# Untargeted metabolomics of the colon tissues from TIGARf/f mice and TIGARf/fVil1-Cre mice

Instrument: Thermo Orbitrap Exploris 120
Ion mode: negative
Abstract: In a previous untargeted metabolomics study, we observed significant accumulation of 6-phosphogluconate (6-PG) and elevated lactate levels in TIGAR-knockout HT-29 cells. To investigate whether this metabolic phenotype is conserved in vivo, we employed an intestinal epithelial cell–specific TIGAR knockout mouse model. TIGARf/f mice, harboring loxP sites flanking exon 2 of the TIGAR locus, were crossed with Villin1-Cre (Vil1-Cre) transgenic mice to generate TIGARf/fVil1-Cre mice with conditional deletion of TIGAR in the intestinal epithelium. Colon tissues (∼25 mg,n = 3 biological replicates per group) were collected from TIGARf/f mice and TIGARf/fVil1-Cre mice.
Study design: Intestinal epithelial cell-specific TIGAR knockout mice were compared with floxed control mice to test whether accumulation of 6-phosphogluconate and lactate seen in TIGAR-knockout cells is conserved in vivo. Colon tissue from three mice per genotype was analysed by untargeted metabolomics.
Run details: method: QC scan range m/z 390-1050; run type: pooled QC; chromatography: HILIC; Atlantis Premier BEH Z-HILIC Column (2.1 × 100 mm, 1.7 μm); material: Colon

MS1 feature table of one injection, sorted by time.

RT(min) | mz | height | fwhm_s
0.01 | 973.187 | 1.3e4 | 3
0.13 | 1018.629 | 1.1e4 | 5
0.15 | 917.681 | 1.1e4 | 15
0.26 | 894.687 | 1.1e4 | 9
0.27 | 918.687 | 1.3e4 | 5
0.30 | 838.726 | 1.1e4 | 2
0.34 | 655.422 | 5.6e4 | 2
0.34 | 1042.244 | 5.4e4 | 2
0.34 | 968.225 | 4.5e4 | 2
0.34 | 1046.199 | 3.7e4 | 2
0.34 | 1048.199 | 2.9e4 | 2
0.35 | 555.286 | 5.2e4 | 3
0.35 | 558.260 | 3.9e4 | 3
0.35 | 549.489 | 2.8e4 | 4
0.35 | 443.247 | 2.8e4 | 2
0.35 | 439.285 | 2.3e4 | 3
0.35 | 489.278 | 2.3e4 | 5
0.36 | 447.064 | 5.6e4 | 4
0.36 | 795.517 | 5.4e4 | 2
0.36 | 676.107 | 4.6e4 | 3
0.36 | 723.593 | 4.2e4 | 3
0.36 | 507.442 | 3.7e4 | 5
0.36 | 791.487 | 3.5e4 | 2
0.36 | 463.288 | 3.3e4 | 2
0.36 | 602.089 | 2.5e4 | 2
0.36 | 409.368 | 2.2e4 | 3
0.36 | 564.508 | 1.9e4 | 2
0.36 | 507.478 | 1.5e4 | 2
0.36 | 551.504 | 5.0e4 | 4
0.36 | 515.337 | 4.6e4 | 2
0.36 | 395.353 | 4.6e4 | 3
0.36 | 479.283 | 4.6e4 | 3
0.36 | 421.330 | 2.3e4 | 4
0.37 | 395.316 | 4.8e4 | 3
0.37 | 605.491 | 4.7e4 | 2
0.37 | 411.252 | 4.3e4 | 3
0.37 | 581.049 | 4.1e4 | 5
0.37 | 481.299 | 3.4e4 | 4
0.37 | 593.551 | 3.2e4 | 5
0.37 | 508.031 | 3.1e4 | 4
